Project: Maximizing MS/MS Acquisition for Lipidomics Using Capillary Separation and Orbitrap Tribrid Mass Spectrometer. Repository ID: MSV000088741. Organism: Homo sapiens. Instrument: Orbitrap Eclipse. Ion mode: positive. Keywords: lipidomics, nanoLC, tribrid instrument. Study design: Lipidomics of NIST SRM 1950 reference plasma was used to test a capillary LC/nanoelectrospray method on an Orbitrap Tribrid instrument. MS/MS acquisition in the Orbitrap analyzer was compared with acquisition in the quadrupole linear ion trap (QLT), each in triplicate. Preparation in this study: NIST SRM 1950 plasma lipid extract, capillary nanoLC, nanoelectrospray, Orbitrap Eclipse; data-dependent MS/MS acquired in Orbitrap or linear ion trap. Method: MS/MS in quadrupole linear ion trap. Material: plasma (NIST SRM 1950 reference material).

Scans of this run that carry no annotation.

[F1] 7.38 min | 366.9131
Mass:
59.0111, 64.9000, 80.9591, 82.9491, 84.9990, 91.0190, 104.9721, 134.9590, 162.8640, 173.0030, 190.9660, 226.0370, 230.9901, 240.9290, 244.0530, 249.0090, 250.8051, 270.9490, 288.9870, 298.9861, 306.9300, 308.9180
I(rel):
16, 9, 67, 14, 13, 38, 100, 35, 28, 16, 40, 53, 39, 48, 94, 50, 11, 36, 13, 16, 20, 16

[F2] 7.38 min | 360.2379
Mass:
61.9650, 73.0480, 80.9560, 84.1001, 87.9690, 99.0350, 102.0471, 103.0810, 115.1230, 129.0801, 142.0450, 146.0510, 159.0680, 163.0170, 163.9190, 176.0381, 184.1441, 216.0791, 220.1010, 260.0540, 300.1440, 302.0970
I(rel):
7, 10, 10, 13, 6, 13, 100, 5, 6, 5, 7, 10, 44, 14, 5, 16, 6, 48, 6, 29, 4, 4

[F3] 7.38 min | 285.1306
Mass:
80.8911, 84.0490, 90.9520, 123.1111, 149.0340, 158.9350, 217.0500, 268.9590
I(rel):
100, 4, 32, 4, 14, 5, 7, 7

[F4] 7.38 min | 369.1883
Mass:
73.0180, 91.1121, 96.9690, 105.0540, 148.9991, 167.0141, 175.0141, 224.9910, 232.9760, 281.0930, 283.0160, 299.0680, 300.7270, 301.1920, 327.1121
I(rel):
6, 10, 5, 12, 90, 85, 5, 7, 10, 19, 6, 100, 5, 5, 20

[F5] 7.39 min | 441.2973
Mass:
73.9681, 80.9740, 98.9331, 101.9731, 122.9940, 128.1470, 135.0040, 140.1530, 156.0551, 184.0820, 202.0870, 260.8760, 315.1271, 323.0021, 341.2240, 351.9220, 352.2480, 366.9530, 373.1641, 383.0730, 409.2510, 423.1520
I(rel):
7, 32, 100, 45, 19, 6, 13, 31, 8, 26, 10, 8, 17, 6, 16, 14, 14, 8, 6, 7, 6, 8

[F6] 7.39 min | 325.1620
Mass:
62.9270, 80.9641, 82.9500, 90.9231, 108.9780, 121.0770, 123.1220, 134.9121, 140.9160, 144.9440, 148.9540, 163.1180, 188.8490, 189.1641, 193.0490, 205.0020, 206.8040, 237.1140, 256.9750, 265.0101, 267.0920, 307.0990
I(rel):
25, 100, 42, 28, 25, 29, 32, 37, 29, 25, 27, 25, 62, 42, 39, 25, 55, 26, 59, 37, 46, 46

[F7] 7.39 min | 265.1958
Mass:
57.0261, 80.9140, 82.9721, 84.0690, 99.0061, 102.0090, 123.1520, 128.9711, 135.0820, 145.0020, 148.9900, 158.8850, 163.0080, 177.0591, 184.2260, 193.0751, 197.0390, 202.1280, 205.1100, 207.0260, 222.0741, 222.9780
I(rel):
10, 100, 10, 12, 35, 39, 21, 34, 10, 45, 13, 24, 12, 15, 13, 10, 15, 20, 25, 16, 13, 31

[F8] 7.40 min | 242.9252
Mass:
54.9680, 57.0091, 57.9150, 61.9851, 67.0451, 83.0390, 83.9780, 85.0471, 102.0451, 102.9930, 116.0650, 123.1380, 128.0800, 143.0430, 145.0370, 161.9561, 168.9191, 193.1611, 202.1001, 224.9640
I(rel):
5, 19, 5, 14, 7, 6, 11, 13, 100, 11, 5, 44, 4, 32, 13, 4, 6, 18, 27, 4

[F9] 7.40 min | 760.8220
Mass:
80.9470, 90.8910, 135.0131, 158.8660, 216.9440, 226.9060, 295.0030, 302.8510, 312.9550, 314.8460, 331.0551, 334.8810, 352.8820, 362.9880, 392.7861, 421.0070, 430.8920, 488.7041, 526.8751, 564.8931, 578.5361, 624.5861
I(rel):
20, 10, 10, 23, 75, 100, 11, 13, 9, 11, 8, 7, 40, 10, 8, 28, 15, 7, 8, 7, 9, 7

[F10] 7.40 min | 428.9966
Mass:
73.0280, 80.8970, 91.0581, 99.0120, 104.9550, 134.9731, 158.9310, 167.0710, 172.9070, 191.0180, 208.8630, 224.9341, 234.9581, 240.8990, 241.2421, 242.9130, 248.9570, 292.8080, 308.8760, 342.9800, 359.0180, 370.9130
I(rel):
31, 55, 65, 97, 100, 39, 26, 28, 29, 24, 27, 41, 39, 83, 55, 32, 53, 74, 45, 25, 96, 31

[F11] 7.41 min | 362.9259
Mass:
80.9471, 82.9560, 87.9880, 90.8921, 91.9790, 101.9700, 120.0321, 123.0830, 148.9001, 158.8920, 159.8550, 175.9890, 202.1080, 223.0420, 226.8520, 227.9800, 246.0310, 248.0010, 263.8680, 295.8090, 305.9500, 346.1970
I(rel):
20, 7, 7, 100, 34, 11, 13, 13, 7, 44, 49, 11, 8, 7, 9, 15, 8, 9, 6, 6, 9, 7

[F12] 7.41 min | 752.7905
Mass:
91.0270, 216.8850, 218.9360, 226.9790, 286.7670, 297.0860, 344.8980, 354.8640, 368.8311, 372.8210, 382.7320, 392.8940, 412.9540, 420.9570, 422.7121, 423.1660, 462.5301, 480.8701, 490.7981, 548.8080, 564.9711, 570.8460
I(rel):
13, 100, 57, 84, 13, 12, 34, 15, 17, 12, 14, 14, 45, 21, 17, 13, 12, 19, 12, 17, 12, 17

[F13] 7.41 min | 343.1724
Mass:
73.0670, 80.9960, 84.1061, 91.0230, 99.1050, 102.1130, 105.0210, 123.0591, 135.1140, 143.0280, 145.1060, 148.9140, 158.9510, 163.0551, 202.1501, 216.2040, 216.9980, 220.0551, 227.0170, 245.1210, 246.0320, 274.9320
I(rel):
4, 100, 5, 47, 5, 14, 11, 28, 5, 15, 11, 11, 12, 9, 23, 6, 22, 7, 5, 4, 6, 6

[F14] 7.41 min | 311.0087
Mass:
64.8840, 73.0321, 81.0061, 82.9530, 91.0230, 106.9911, 123.0070, 135.0250, 174.9451, 184.9080, 221.0480, 225.0291, 227.0090, 230.7961, 239.0860, 242.9290, 250.9930, 253.0260
I(rel):
5, 19, 8, 4, 25, 5, 6, 24, 27, 5, 85, 42, 9, 8, 100, 12, 4, 8

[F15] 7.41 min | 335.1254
Mass:
80.9591, 82.9061, 85.0921, 90.9481, 102.1150, 123.1370, 140.9230, 148.8900, 161.0400, 162.9131, 198.9670, 202.0641, 208.9080, 217.1071, 218.9760, 266.8930, 274.7141, 277.0591, 284.8900, 285.3050, 289.1650, 317.1540
I(rel):
100, 42, 6, 34, 10, 8, 21, 13, 9, 8, 16, 10, 7, 19, 13, 13, 6, 15, 6, 8, 9, 7

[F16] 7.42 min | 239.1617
Mass:
57.0050, 64.9400, 72.9770, 81.0011, 83.0420, 88.9620, 91.0311, 95.0381, 105.0700, 109.0231, 110.9720, 121.0420, 122.9921, 133.0090, 151.0430, 161.0420, 163.0230, 179.0890, 181.1290, 183.0460, 193.0860, 221.0970
I(rel):
17, 8, 53, 11, 7, 21, 67, 8, 14, 10, 11, 7, 23, 7, 7, 9, 7, 9, 6, 6, 9, 100

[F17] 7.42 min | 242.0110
Mass:
54.9700, 56.9280, 80.9870, 84.0260, 86.0611, 100.9610, 104.9170, 114.0240, 123.1021, 126.0700, 128.0560, 157.9280, 160.0750, 163.9890, 168.0181, 175.9610, 182.1290, 200.0161, 214.0170, 216.0010, 224.0031, 233.9230
I(rel):
7, 14, 12, 7, 88, 32, 7, 24, 14, 44, 15, 100, 41, 9, 69, 49, 8, 8, 28, 87, 9, 12

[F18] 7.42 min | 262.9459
Mass:
69.0421, 80.9810, 82.9101, 90.9680, 102.0770, 104.9061, 122.0260, 123.0881, 133.1221, 135.0820, 142.9271, 144.8791, 146.9480, 162.9840, 174.9451, 189.0161, 191.0650, 203.0950, 205.1060, 217.0500, 220.9910, 245.0760
I(rel):
7, 46, 79, 8, 6, 11, 8, 14, 7, 100, 8, 8, 6, 10, 8, 7, 6, 73, 19, 12, 26, 14

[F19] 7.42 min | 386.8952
Mass:
80.9400, 82.8860, 90.9630, 123.0730, 135.0220, 143.0420, 167.0060, 191.0370, 193.0670, 202.9930, 221.0490, 225.0051, 227.0551, 241.0121, 250.9680, 268.8910, 271.0190, 282.8210, 300.9590, 328.8220, 344.8890, 346.8441
I(rel):
51, 10, 17, 13, 100, 12, 11, 18, 9, 10, 11, 13, 31, 10, 19, 13, 29, 11, 12, 13, 12, 9

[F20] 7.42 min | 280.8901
Mass:
72.9620, 80.9141, 82.9650, 90.9641, 104.9840, 107.0250, 123.0760, 145.0240, 151.0790, 162.9510, 165.0690, 175.0510, 212.9570, 221.0231, 222.9960, 234.7830, 235.2461, 244.9881, 253.0350, 263.2170, 265.0540, 266.9920
I(rel):
41, 42, 100, 76, 33, 12, 14, 78, 11, 18, 12, 24, 32, 54, 55, 24, 14, 13, 9, 11, 28, 82

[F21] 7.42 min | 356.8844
Mass:
73.0420, 80.9570, 82.9481, 91.0001, 104.9931, 114.9491, 123.0280, 143.0860, 158.9440, 162.9120, 184.1021, 202.1050, 216.0750, 220.9171, 230.9281, 240.9790, 250.1360, 271.1320, 280.9160, 289.0370, 299.0230, 302.8240
I(rel):
9, 46, 10, 100, 32, 9, 37, 65, 31, 14, 11, 32, 48, 91, 18, 30, 29, 9, 12, 30, 22, 10

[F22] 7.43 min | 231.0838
Mass:
62.9160, 64.9730, 68.9451, 80.8760, 82.9500, 86.0951, 91.0520, 104.9940, 121.0791, 133.0920, 143.1060, 144.9361, 156.9711, 159.0280, 162.9460, 170.9780, 175.0490, 185.0051, 189.2281, 203.0040, 212.8390, 214.0721
I(rel):
16, 92, 8, 67, 16, 8, 11, 100, 9, 13, 7, 8, 7, 7, 36, 17, 16, 20, 12, 12, 15, 8

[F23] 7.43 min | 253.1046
Mass:
57.0011, 80.9120, 83.0370, 99.0300, 109.0520, 123.0571, 133.0431, 134.9560, 137.0830, 140.9801, 179.0860, 184.9290, 192.9551, 195.0990, 197.1280, 207.1050, 211.0030, 217.2060, 225.1990, 228.9430, 235.0640, 253.1021
I(rel):
17, 18, 9, 12, 6, 13, 6, 25, 7, 16, 13, 11, 6, 6, 16, 6, 6, 6, 6, 11, 6, 100

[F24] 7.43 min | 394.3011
Mass:
81.0710, 97.0590, 99.0580, 102.0650, 123.0651, 143.0110, 144.9991, 199.9610, 202.0040, 209.1690, 210.1370, 215.0741, 216.1130, 228.1121, 246.0750, 260.0331, 265.2121, 280.1650, 302.2350, 326.1620, 335.9561, 375.9561
I(rel):
53, 30, 46, 61, 100, 37, 21, 75, 77, 56, 26, 29, 54, 22, 39, 26, 25, 21, 24, 23, 38, 21

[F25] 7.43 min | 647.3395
Mass:
80.9491, 123.0980, 161.9931, 180.9720, 184.1530, 185.0411, 191.0111, 202.1101, 216.0900, 216.9700, 242.1861, 271.0031, 298.1200, 314.2480, 386.3600, 433.2061, 459.3040, 587.2270, 600.6371, 611.4740
I(rel):
5, 28, 5, 6, 5, 5, 4, 15, 100, 7, 4, 5, 6, 5, 6, 56, 6, 6, 7, 9

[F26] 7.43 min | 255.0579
Mass:
55.0180, 56.9370, 69.0520, 80.9641, 82.9621, 90.8930, 95.0161, 97.0871, 98.9830, 111.0730, 114.0380, 120.9940, 123.0740, 128.9711, 133.0690, 135.0040, 138.9431, 142.0330, 181.0340, 197.1730, 199.1130, 237.1801
I(rel):
5, 13, 8, 100, 9, 5, 8, 5, 6, 6, 6, 5, 15, 8, 5, 11, 10, 7, 7, 5, 5, 5

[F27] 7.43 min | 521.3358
Mass:
102.0910, 123.0950, 184.1550, 190.9431, 248.8640, 249.1770, 285.1270, 301.0851, 347.1860, 392.2951, 414.2650, 485.3980
I(rel):
7, 9, 5, 5, 7, 7, 12, 4, 5, 11, 5, 100

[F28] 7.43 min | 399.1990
Mass:
57.0240, 80.9710, 83.0320, 101.0881, 111.0120, 123.1650, 129.0161, 134.9030, 142.9471, 195.0220, 199.1420, 203.1010, 213.0580, 219.0980, 255.0210, 272.8460, 284.8311, 299.1880, 330.9051, 339.0700, 341.0820, 399.1960
I(rel):
20, 16, 16, 18, 14, 13, 11, 49, 8, 10, 26, 15, 23, 8, 10, 18, 8, 12, 15, 9, 14, 100

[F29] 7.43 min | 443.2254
Mass:
73.0380, 80.9061, 82.9891, 91.0300, 102.0910, 123.0500, 133.0510, 148.9360, 167.0190, 170.9120, 190.9630, 217.1240, 221.1030, 239.0770, 249.1030, 255.0321, 285.0490, 298.8470, 307.0980, 343.1890, 355.0890, 384.9900
I(rel):
14, 10, 10, 18, 11, 20, 10, 21, 20, 16, 18, 10, 69, 100, 38, 10, 12, 17, 15, 12, 22, 12

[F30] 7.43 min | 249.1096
Mass:
56.9670, 58.9390, 62.9630, 80.9670, 82.9631, 95.1010, 106.0370, 107.0210, 118.0420, 119.0030, 122.9990, 133.0350, 144.9951, 147.0641, 161.0031, 163.0500, 189.1380, 191.0580, 193.0530, 203.0990, 220.9321, 231.0350
I(rel):
41, 21, 20, 24, 23, 21, 25, 20, 39, 34, 13, 15, 15, 13, 64, 20, 23, 100, 45, 32, 34, 24

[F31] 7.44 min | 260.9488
Mass:
63.0130, 80.9491, 83.0270, 132.9841, 134.9451, 140.8301, 144.9390, 149.0311, 154.9211, 201.0760, 202.9841, 219.0421, 243.1551
I(rel):
6, 100, 16, 5, 94, 5, 4, 5, 5, 7, 12, 9, 5

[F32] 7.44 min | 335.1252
Mass:
80.9630, 91.0660, 97.0911, 98.9810, 100.9760, 122.1100, 123.0910, 134.9220, 151.0450, 154.9470, 162.2070, 164.0061, 169.0561, 182.0000, 194.9431, 199.1950, 200.0201, 210.0110, 220.0670, 267.8640, 275.9290, 317.8781
I(rel):
28, 15, 13, 10, 9, 37, 18, 11, 10, 9, 11, 14, 15, 19, 12, 9, 74, 100, 10, 18, 9, 9

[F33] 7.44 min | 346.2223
Mass:
61.9880, 80.9660, 82.9400, 91.0030, 102.1011, 123.0870, 124.0530, 135.0500, 142.9570, 158.9131, 188.9810, 206.0840, 210.9630, 220.9500, 223.8690, 224.2140, 230.8871, 246.1110, 247.1120, 278.7820, 287.1490, 288.9150
I(rel):
14, 59, 19, 33, 100, 37, 14, 13, 25, 12, 17, 20, 19, 12, 22, 23, 15, 35, 75, 12, 16, 27

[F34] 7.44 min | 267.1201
Mass:
57.0050, 62.9470, 64.9090, 80.8970, 82.9050, 84.9631, 88.8980, 90.9050, 99.0280, 123.0380, 133.0381, 140.8970, 145.0171, 149.0160, 162.9250, 179.1221, 188.9700, 198.9931, 206.8840, 209.0510, 224.9971, 249.2760
I(rel):
15, 10, 9, 100, 56, 7, 11, 11, 10, 13, 13, 27, 8, 10, 8, 12, 8, 9, 9, 16, 17, 13

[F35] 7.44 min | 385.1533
Mass:
80.9081, 90.9911, 123.1210, 134.9310, 143.0770, 149.0130, 183.0820, 191.0790, 220.8100, 223.0990, 224.9821, 226.9870, 239.1040, 241.0201, 250.9510, 255.1690, 266.9520, 270.9890, 297.0300, 300.9070, 319.0400, 328.9140
I(rel):
47, 19, 31, 100, 23, 20, 18, 29, 14, 28, 38, 63, 15, 35, 29, 26, 21, 20, 14, 25, 15, 23

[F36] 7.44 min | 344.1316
Mass:
80.9690, 86.0520, 86.9891, 89.0810, 90.9640, 102.0840, 108.0171, 123.0920, 144.0920, 164.0770, 203.0030, 216.0851, 225.9830
I(rel):
12, 11, 5, 5, 4, 8, 13, 20, 20, 14, 100, 5, 7

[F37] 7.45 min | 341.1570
Mass:
57.9320, 72.9841, 80.9800, 82.9240, 90.9980, 99.0591, 104.8941, 123.1360, 144.9191, 160.9930, 164.8190, 183.0730, 193.0540, 204.9410, 209.0580, 222.9840, 224.9920, 244.9240, 272.7650, 273.1000, 323.0500, 324.9420
I(rel):
9, 34, 25, 12, 100, 56, 17, 10, 8, 11, 12, 11, 15, 20, 18, 8, 9, 19, 8, 13, 10, 21

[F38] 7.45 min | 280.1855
Mass:
56.9440, 58.0330, 60.9621, 80.9900, 84.0760, 85.0381, 91.0690, 100.1171, 119.9801, 123.1560, 140.1210, 141.9841, 145.0341, 148.9530, 150.0200, 161.9751, 163.0680, 163.9741, 202.0821, 220.1020, 224.0651, 262.2150
I(rel):
23, 23, 12, 50, 9, 11, 8, 11, 11, 20, 8, 10, 10, 92, 100, 15, 8, 15, 13, 12, 63, 13

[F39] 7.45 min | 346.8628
Mass:
80.9061, 82.9700, 91.0270, 102.0370, 103.0940, 104.9540, 123.0530, 124.0820, 142.9400, 158.9951, 210.9260, 218.9120, 220.8780, 224.1061, 230.8820, 246.2180, 246.9760, 278.8000, 279.1781, 286.9661, 288.9500, 306.9700
I(rel):
100, 42, 59, 35, 9, 13, 11, 13, 19, 17, 14, 9, 20, 8, 15, 7, 13, 14, 9, 10, 18, 8

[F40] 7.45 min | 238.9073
Mass:
56.9330, 64.8861, 81.0400, 82.9670, 89.0370, 91.0050, 94.9880, 105.0610, 109.1060, 111.0270, 113.0590, 119.0740, 121.0150, 123.0580, 133.0961, 148.9420, 163.0760, 164.9711, 175.1310, 179.0670, 193.2040, 221.1281
I(rel):
9, 8, 8, 5, 19, 55, 6, 12, 6, 6, 5, 5, 6, 10, 7, 5, 8, 6, 5, 8, 7, 100

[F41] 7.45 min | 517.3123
Mass:
80.9660, 123.1441, 137.0030, 142.0540, 149.0781, 181.1920, 184.1490, 195.1291, 200.1920, 202.1391, 221.0901, 224.9710, 239.0721, 255.0310, 257.1761, 302.1750, 312.9790, 328.0190, 384.3120, 417.1091, 449.3651, 470.2310
I(rel):
18, 55, 17, 13, 17, 13, 14, 15, 59, 18, 32, 30, 41, 22, 39, 45, 39, 17, 16, 14, 100, 23

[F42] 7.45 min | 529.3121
Mass:
80.9930, 102.0831, 123.0311, 128.1120, 142.9531, 168.9230, 184.1240, 202.9670, 222.9400, 228.2290, 328.2501, 343.1381, 367.1521, 382.1760, 384.7740, 389.2290, 393.3520, 413.1281, 429.2220, 461.1790, 471.0950, 511.3170
I(rel):
14, 100, 36, 7, 10, 6, 24, 6, 17, 12, 9, 7, 6, 7, 9, 15, 12, 10, 34, 6, 15, 15

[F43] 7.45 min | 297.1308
Mass:
54.9491, 56.9421, 64.9260, 68.9620, 73.0051, 79.0710, 80.8970, 82.9740, 91.0210, 93.0161, 133.0930, 160.9750, 170.8860, 180.9270, 209.1020, 225.0590, 226.0260, 227.0170, 228.9940, 239.0550, 280.9471, 283.0980
I(rel):
10, 10, 7, 7, 24, 13, 29, 11, 50, 10, 14, 28, 7, 7, 8, 27, 17, 100, 19, 10, 9, 15

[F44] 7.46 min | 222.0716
Mass:
73.0380, 74.0340, 90.9960, 92.0551, 166.0710, 204.0701
I(rel):
36, 21, 41, 22, 6, 100

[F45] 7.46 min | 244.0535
Mass:
55.0051, 56.9901, 72.9670, 81.0491, 83.1000, 84.8931, 87.0350, 101.1300, 102.0780, 103.0190, 104.0960, 108.0230, 111.9910, 123.1320, 143.0940, 144.0540, 159.9570, 164.0080, 170.0520, 176.0600, 201.9630, 226.1461
I(rel):
46, 14, 12, 13, 66, 72, 43, 11, 41, 21, 31, 12, 16, 14, 11, 100, 25, 19, 12, 14, 10, 23

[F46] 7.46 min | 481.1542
Mass:
80.9450, 82.9380, 90.8900, 135.0320, 142.8890, 158.9131, 164.8760, 208.9301, 216.9830, 218.9140, 226.9470, 230.9000, 248.8910, 276.8550, 286.7551, 287.1350, 298.8120, 300.9380, 314.8870, 345.0020, 413.0910, 423.0551
I(rel):
53, 33, 49, 16, 19, 38, 49, 24, 83, 100, 50, 13, 13, 17, 9, 17, 11, 9, 9, 24, 18, 9

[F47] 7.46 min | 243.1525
Mass:
56.9831, 58.0090, 62.0170, 67.0010, 81.0240, 83.1050, 84.0990, 85.0350, 95.0591, 103.0650, 106.9650, 116.0311, 123.0601, 128.1360, 142.9720, 144.9711, 168.9681, 173.0330, 184.2000, 185.0660, 193.0871, 202.1440
I(rel):
44, 11, 32, 15, 63, 17, 30, 37, 14, 24, 11, 14, 100, 17, 63, 36, 12, 12, 11, 13, 52, 87

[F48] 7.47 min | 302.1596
Mass:
57.9361, 62.0181, 81.0150, 84.0920, 86.0200, 99.0130, 102.1151, 123.1031, 145.0531, 162.0450, 176.0851, 202.1360
I(rel):
16, 6, 13, 4, 6, 23, 100, 45, 6, 9, 14, 24

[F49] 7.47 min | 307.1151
Mass:
58.9960, 80.9450, 82.9570, 90.8980, 99.0851, 120.9861, 122.9971, 145.0230, 163.0370, 164.0270, 164.9560, 166.0311, 168.9900, 170.9091, 186.9950, 188.9671, 191.0740, 213.0270, 228.8840, 246.9410, 249.0670, 288.9940
I(rel):
12, 25, 11, 80, 22, 50, 10, 13, 9, 44, 33, 45, 13, 73, 15, 10, 71, 29, 10, 10, 100, 30

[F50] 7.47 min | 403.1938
Mass:
80.9130, 90.9610, 99.0171, 100.0520, 123.0701, 149.0310, 167.0180, 197.0730, 208.9300, 217.0050, 221.0060, 222.0690, 225.0800, 226.0700, 239.0950, 240.0611, 255.1000, 271.1241, 295.0880, 296.0840, 299.8640, 314.1900
I(rel):
60, 36, 100, 38, 38, 33, 26, 35, 30, 28, 49, 59, 97, 97, 37, 67, 32, 28, 32, 100, 28, 26

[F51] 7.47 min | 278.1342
Mass:
56.9110, 80.9370, 97.0261, 115.1270, 123.1121, 137.0421, 142.1550, 145.0001, 159.0030, 159.8920, 162.0220, 164.0000, 171.1030, 202.0500, 204.0200, 206.1120, 209.8351, 216.1250, 219.9950, 222.0031, 236.1140, 258.0391
I(rel):
10, 22, 8, 10, 17, 12, 7, 7, 10, 10, 16, 9, 14, 11, 100, 40, 8, 15, 7, 90, 25, 9

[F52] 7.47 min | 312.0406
Mass:
73.0090, 80.9810, 90.9810, 91.9471, 107.8750, 124.0490, 133.9330, 175.8911, 190.1350, 194.0010, 199.9460, 218.0010, 221.0880, 222.0430, 225.0350, 226.0251, 227.0771, 239.0210, 240.1360, 254.0340, 264.0610
I(rel):
6, 6, 25, 5, 10, 4, 5, 100, 4, 4, 4, 9, 27, 41, 15, 24, 4, 19, 52, 8, 32

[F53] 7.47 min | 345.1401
Mass:
62.0010, 80.9820, 84.0561, 102.0971, 123.0930, 128.0980, 145.0520, 189.0320, 204.9960, 206.0860, 210.0461, 222.0600, 223.0440, 246.0690
I(rel):
5, 8, 5, 100, 25, 4, 9, 7, 4, 13, 14, 7, 6, 61

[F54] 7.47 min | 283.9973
Mass:
62.9570, 64.9270, 82.9470, 84.0310, 90.9471, 99.0340, 123.0721, 134.9910, 142.1351, 143.0021, 144.0370, 144.9321, 148.9471, 158.9150, 197.0520, 202.1280, 217.0491, 225.0290, 226.9640, 243.0360, 267.0880, 268.8701
I(rel):
8, 7, 10, 19, 100, 14, 13, 9, 14, 7, 10, 6, 35, 18, 6, 10, 22, 10, 7, 12, 8, 15

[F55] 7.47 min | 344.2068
Mass:
80.8801, 86.0401, 90.9760, 102.0930, 108.1060, 123.1120, 144.0520, 149.9710, 159.0191, 163.9550, 203.0251, 216.0241, 344.2061
I(rel):
8, 8, 4, 4, 7, 15, 16, 4, 4, 11, 100, 4, 43

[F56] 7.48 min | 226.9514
Mass:
54.9641, 56.0350, 56.9640, 67.0100, 69.0680, 72.9520, 83.0720, 84.1191, 85.0920, 86.0720, 86.9400, 90.9921, 92.0020, 99.0211, 110.0670, 122.9520, 128.1030, 145.0060, 160.0550, 199.9120, 210.1381, 218.0730
I(rel):
100, 45, 9, 9, 11, 26, 39, 51, 12, 10, 18, 96, 43, 11, 12, 10, 16, 23, 10, 16, 10, 14

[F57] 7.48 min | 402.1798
Mass:
80.9441, 82.8891, 90.9950, 99.0301, 123.1200, 140.9550, 148.9810, 166.9961, 197.0060, 217.0310, 221.0621, 222.1430, 225.0480, 225.9431, 238.9960, 239.9931, 267.0070, 271.0550, 295.1900, 296.0780, 300.0851, 314.0240
I(rel):
59, 26, 51, 69, 35, 33, 42, 30, 31, 34, 43, 53, 100, 100, 28, 75, 40, 27, 31, 93, 49, 25

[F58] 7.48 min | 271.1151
Mass:
80.9380, 82.9781, 88.0130, 102.1330, 105.0080, 117.0190, 123.0650, 134.9830, 142.1170, 145.0090, 197.0050, 202.0520, 203.0721, 213.0210, 220.9450, 243.0100
I(rel):
11, 8, 5, 5, 39, 5, 5, 100, 6, 8, 4, 4, 8, 6, 5, 6

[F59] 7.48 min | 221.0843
Mass:
56.9230, 73.0291, 74.0171, 75.0090, 81.0001, 91.0581, 92.0230, 93.0441, 95.0100, 96.9930, 100.0111, 104.9810, 107.0790, 110.9910, 123.1350, 135.0860, 149.0630, 162.9901, 165.0210, 177.0400, 205.0740, 208.9860
I(rel):
8, 50, 5, 21, 5, 53, 7, 23, 6, 10, 6, 6, 5, 5, 6, 9, 100, 9, 6, 9, 32, 17

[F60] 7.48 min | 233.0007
Mass:
56.9510, 58.9610, 80.9181, 82.9191, 95.0461, 96.8950, 105.0041, 107.0011, 121.1080, 133.1301, 145.0400, 153.0050, 154.9970, 158.9591, 161.0561, 173.0141, 175.0460, 177.1351, 187.2280, 191.1270, 205.0690, 215.1451
I(rel):
41, 19, 30, 39, 25, 100, 77, 18, 16, 20, 15, 36, 15, 22, 17, 14, 28, 21, 21, 18, 35, 54
